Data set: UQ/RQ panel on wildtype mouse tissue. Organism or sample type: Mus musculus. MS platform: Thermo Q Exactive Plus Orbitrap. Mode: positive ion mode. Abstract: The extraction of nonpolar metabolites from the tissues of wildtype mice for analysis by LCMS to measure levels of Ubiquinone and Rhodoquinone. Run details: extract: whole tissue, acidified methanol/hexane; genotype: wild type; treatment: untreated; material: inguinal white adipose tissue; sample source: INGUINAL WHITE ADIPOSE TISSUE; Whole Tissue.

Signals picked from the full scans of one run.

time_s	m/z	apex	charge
531	600.5	1.6e4	-
531	773.6	2.1e4	-
531	659.5	1.5e4	-
531	646.7	9.8e3	-
531	611.6	9.1e3	-
531	600.5	2.1e4	-
531	689.5	1.2e4	-
531	639.6	1.1e4	-
531	771.6	1.1e4	-
531	829.6	1.8e4	-
531	878.7	1.2e4	-
531	817.6	1.1e4	-
532	857.7	3.3e4	-
532	641.4	3.2e4	-
532	943.7	2.8e4	-
532	610.6	2.8e4	-
532	888.7	1.8e4	-
532	731.5	1.7e4	-
532	900.8	1.4e4	-
532	659.5	1.3e4	-
532	697.6	9.5e3	-
532	843.7	1.6e4	-
532	610.6	1.7e4	-
532	668.6	2.7e4	-
532	638.6	2.0e4	-
532	661.5	1.1e4	-
532	730.6	1.5e4	-
532	849.7	9.4e3	-
533	757.6	1.6e4	-
533	904.8	1.5e4	-
533	667.6	9.1e3	-
533	662.7	9.1e3	-
533	877.7	2.0e4	1
533	843.7	1.9e4	-
533	657.5	1.8e4	-
533	888.7	1.7e4	-
533	601.5	1.7e4	-
533	656.5	1.2e4	-
533	714.7	9.6e3	-
533	668.6	2.9e4	-
533	638.6	1.9e4	-
533	689.5	1.1e4	-
533	610.6	2.2e4	-
533	659.5	1.4e4	-
533	738.5	1.1e4	-
533	862.8	9.6e3	-
533	903.7	1.5e4	-
533	668.6	3.0e4	-
533	878.7	1.3e4	-
533	743.5	9.6e3	-
534	628.5	2.7e4	-
534	857.7	3.0e4	-
534	642.5	1.7e4	1
534	888.8	1.5e4	-
534	958.7	8.9e3	-
534	696.7	2.3e4	1
534	638.6	2.2e4	-
534	661.5	1.1e4	-
534	851.7	1.2e4	-
534	780.6	9.9e3	-
534	700.5	9.1e3	-
535	857.7	3.3e4	-
535	943.7	2.7e4	-
535	840.7	2.2e4	-
535	757.6	2.0e4	-
535	657.5	1.9e4	-
535	822.6	1.0e4	-
535	646.8	1.0e4	-
535	611.6	9.9e3	-
535	743.5	9.8e3	-
535	698.7	9.4e3	-
535	662.7	8.9e3	-
535	773.6	1.9e4	-
535	829.6	1.5e4	-
535	771.6	1.4e4	-
535	656.5	1.1e4	-
535	659.5	1.5e4	-
535	880.8	1.5e4	-
535	610.6	2.2e4	1
535	830.6	1.4e4	-
535	794.6	1.1e4	-
535	601.5	1.5e4	-
535	817.6	1.3e4	-
536	714.7	1.0e4	-
536	689.5	9.7e3	-
536	697.6	1.1e4	-
536	877.7	2.8e4	-
536	823.6	2.0e4	-
536	843.7	1.9e4	1
536	829.6	1.7e4	-
536	903.8	1.6e4	-
536	904.7	1.5e4	-
536	662.7	1.2e4	-
536	656.5	1.1e4	-
536	960.7	9.7e3	-
536	698.7	9.1e3	-
536	857.7	2.8e4	-
536	613.6	2.1e4	-
536	773.6	2.0e4	-
536	859.7	1.8e4	-
536	657.5	1.8e4	-
536	757.6	1.7e4	-
536	730.6	1.5e4	-
536	880.8	1.4e4	-
536	934.9	1.4e4	-
536	781.6	1.3e4	-
536	699.4	9.7e3	-
536	850.7	8.9e3	-
536	706.5	9.5e3	-
536	730.6	1.3e4	-
536	771.6	1.3e4	-
536	684.4	9.2e3	-
537	874.8	1.4e4	-
537	643.5	8.8e3	-
537	771.6	1.1e4	-
537	873.7	9.5e3	-
537	696.6	2.3e4	-
537	638.6	1.8e4	-
537	686.4	3.0e4	-
538	668.6	2.9e4	-
538	750.5	1.9e4	-
538	772.6	1.1e4	-
538	643.5	9.4e3	-
538	843.7	1.7e4	-
538	659.5	1.5e4	-
538	730.6	1.3e4	-
538	662.7	8.8e3	-
538	649.4	2.1e4	-
538	904.7	9.9e3	-
538	639.6	9.5e3	-
538	743.5	9.1e3	-
538	975.7	8.9e3	-
538	611.6	9.4e3	-
538	817.6	9.5e3	-
538	657.5	1.8e4	-
538	852.7	1.0e4	-
539	857.7	3.4e4	-
539	766.7	1.1e4	-
539	829.6	1.3e4	-
539	833.6	1.2e4	1
539	668.6	2.6e4	-
539	613.6	2.3e4	-
539	638.6	1.8e4	-
539	659.5	1.3e4	-
539	743.5	1.2e4	-
539	903.8	1.9e4	-
539	604.6	1.8e4	-
539	843.7	1.6e4	-
539	757.6	1.6e4	-
539	771.6	1.4e4	-
539	656.5	1.2e4	-
539	611.5	9.5e3	-
540	632.6	2.2e4	1
540	829.6	1.7e4	-
540	874.8	1.4e4	-
540	699.5	1.3e4	-
540	817.6	1.2e4	-
540	614.8	1.1e4	-
540	714.7	1.1e4	-
540	782.6	9.7e3	-
540	646.7	9.6e3	-
540	739.5	9.1e3	-
540	672.5	2.0e4	-
540	873.7	1.2e4	-
540	773.6	1.8e4	-
540	661.5	1.3e4	-
540	877.7	2.4e4	-
540	693.5	1.7e4	-
540	852.6	9.0e3	-
540	857.7	3.4e4	-
540	613.6	2.6e4	-
540	629.5	2.6e4	-
540	659.5	1.9e4	-
540	888.7	1.7e4	-
540	743.5	1.3e4	-
540	817.6	1.2e4	-
540	646.8	1.1e4	-
540	696.7	2.4e4	-
540	610.6	2.0e4	-
541	657.5	1.9e4	-
541	641.5	1.8e4	-
541	700.6	9.7e3	-
541	639.6	9.1e3	-
541	857.7	3.1e4	-
541	610.6	2.1e4	-
541	730.6	1.2e4	-
541	852.7	1.0e4	-
541	829.6	1.3e4	-
541	874.8	1.1e4	-
541	662.7	9.6e3	-
541	668.6	2.9e4	-
541	628.5	2.2e4	-
541	771.6	1.7e4	-
541	689.5	1.1e4	-
541	671.5	2.8e4	-
541	943.7	2.5e4	-
541	657.5	2.2e4	-
541	757.6	2.1e4	-
541	877.7	2.1e4	1
541	638.6	1.8e4	-
541	843.7	1.6e4	-
541	653.5	1.6e4	-
541	601.5	1.4e4	-
541	661.5	1.2e4	-
541	817.6	1.2e4	-
541	743.5	1.2e4	-
541	699.5	1.0e4	-
541	643.4	1.0e4	-
541	805.6	1.0e4	-
541	633.6	9.8e3	-
541	956.7	9.3e3	-
542	756.6	9.4e3	-
542	613.6	2.2e4	1
542	964.7	1.3e4	-
542	646.5	1.1e4	-
542	843.7	1.9e4	1
542	773.6	1.9e4	-
542	762.6	1.5e4	-
542	656.5	1.4e4	-
542	879.7	2.2e4	-
542	829.6	1.5e4	-
542	900.8	1.4e4	-
542	646.7	1.3e4	-
542	852.7	1.1e4	-
542	851.7	1.0e4	-
543	668.6	2.9e4	-
543	610.6	2.1e4	-
543	829.6	1.5e4	-
543	878.7	1.5e4	-
543	817.6	1.3e4	-
543	689.5	1.2e4	-
543	873.7	9.3e3	-
543	641.4	2.5e4	-
543	629.5	2.3e4	-
543	903.8	1.6e4	-
543	659.5	1.5e4	-
543	743.5	1.4e4	-
543	730.6	1.3e4	-
543	697.7	1.3e4	-
543	684.4	9.3e3	-
543	604.6	2.2e4	-
543	657.5	1.9e4	-
543	874.8	1.5e4	-
543	790.6	1.0e4	-
544	843.7	1.9e4	-
544	638.6	1.8e4	-
544	795.6	1.6e4	-
544	628.5	2.2e4	-
544	703.5	1.2e4	-
544	765.5	9.1e3	-
544	857.7	3.1e4	-
544	613.6	2.4e4	-
544	688.5	1.8e4	-
544	744.6	1.2e4	-
544	690.5	1.1e4	-
544	773.6	2.4e4	-
544	888.7	1.7e4	-
544	659.5	1.5e4	-
544	717.5	1.3e4	-
544	816.6	1.2e4	-
544	852.7	1.1e4	-
544	656.5	1.0e4	-
544	973.7	9.3e3	-
544	601.5	1.5e4	1
544	610.6	2.6e4	1
544	657.5	1.6e4	-
544	850.7	9.0e3	-
545	817.6	1.6e4	-
545	662.7	1.1e4	-
545	788.9	1.5e4	-
545	876.7	9.1e3	-
545	668.6	3.0e4	-
545	656.5	1.0e4	-
545	972.7	9.6e3	-
546	807.6	1.2e4	-
546	643.5	9.9e3	-
546	687.5	1.1e4	-
546	857.7	3.0e4	-
546	877.7	2.1e4	-
546	659.5	1.5e4	1
546	646.8	1.3e4	-
546	661.5	1.2e4	-
546	611.6	1.1e4	-
546	601.5	1.8e4	-
546	817.6	1.2e4	-
546	880.8	1.3e4	-
546	743.5	1.1e4	-
546	631.6	9.9e3	-
547	668.6	3.0e4	-
547	904.7	1.5e4	-
547	684.5	9.7e3	-
547	943.7	2.9e4	-
547	610.6	2.5e4	1
547	759.6	2.0e4	-
547	657.5	1.8e4	-
547	815.6	1.7e4	-
547	730.6	1.6e4	-
547	771.6	1.3e4	-
547	973.7	1.0e4	-
547	662.7	1.0e4	-
547	714.7	9.7e3	-
547	773.6	1.9e4	-
547	904.8	1.3e4	-
547	700.5	9.2e3	-
547	796.6	1.1e4	-
547	943.7	3.0e4	-
547	628.5	2.3e4	-
547	843.7	1.8e4	-
547	829.6	1.5e4	-
547	697.6	1.0e4	1
547	719.5	9.9e3	-
548	629.5	2.5e4	-
548	877.7	2.2e4	-
548	773.6	2.0e4	-
548	657.5	1.9e4	-
548	601.5	1.8e4	-
548	888.7	1.7e4	-
548	771.6	1.5e4	-
548	729.5	1.4e4	-
548	968.7	1.2e4	-
548	714.7	1.0e4	-
548	834.6	9.1e3	-
548	628.5	2.3e4	-
548	668.6	2.8e4	-
548	943.7	3.0e4	-
548	859.7	2.2e4	-
548	638.6	2.0e4	-
548	659.5	1.5e4	-
548	829.6	1.5e4	-
548	851.7	1.4e4	-
548	646.8	1.3e4	-
548	817.6	1.1e4	-
548	873.8	9.6e3	-
548	698.7	9.3e3	-
548	613.6	2.5e4	-
548	833.6	1.2e4	-
548	699.4	1.0e4	-
548	684.4	8.9e3	-
549	696.7	2.3e4	-
549	874.8	1.2e4	-
549	730.6	1.2e4	-
549	657.5	1.9e4	-
549	888.7	1.4e4	-
549	668.6	2.8e4	-
549	773.6	1.7e4	-
549	757.6	1.6e4	-
549	873.7	1.3e4	-
549	719.5	1.1e4	-
549	843.7	1.4e4	-
549	771.6	1.5e4	-
549	661.5	1.3e4	-
549	956.7	1.0e4	-
550	817.5	9.5e3	-
550	697.6	1.0e4	-
550	878.7	1.3e4	-
550	620.4	4.6e4	-
550	757.6	1.4e4	-
550	659.5	1.3e4	-
550	874.8	1.2e4	-
550	743.5	1.1e4	-
550	888.7	1.7e4	-
551	943.7	2.7e4	-
551	604.6	2.0e4	-
551	731.5	1.7e4	-
551	771.6	1.4e4	-
551	601.5	1.4e4	-
551	656.5	1.2e4	-
551	879.7	1.8e4	-
551	843.7	1.6e4	-
551	627.5	1.1e4	-
551	668.6	2.6e4	-
551	617.5	9.0e3	-
551	612.6	4.4e4	-
551	646.8	1.1e4	-
551	904.7	1.0e4	-
551	975.7	9.4e3	-
552	628.5	2.2e4	-
552	610.6	1.8e4	-
552	766.6	1.5e4	-
552	668.6	2.4e4	-
552	877.7	1.9e4	-
552	780.6	1.3e4	-
552	743.5	1.1e4	-
552	704.5	1.4e4	-
552	973.7	9.0e3	-
552	621.4	2.9e4	-
552	672.5	1.9e4	-
552	829.6	1.5e4	-
552	697.6	1.3e4	1
552	857.7	3.2e4	1
552	604.5	2.7e4	-
552	757.6	2.0e4	-
552	629.5	2.0e4	-
552	773.6	1.9e4	-
552	657.5	1.9e4	-
552	845.6	1.8e4	-
552	638.6	1.8e4	1
552	900.8	1.6e4	-
552	878.7	1.3e4	-
552	844.7	1.1e4	-
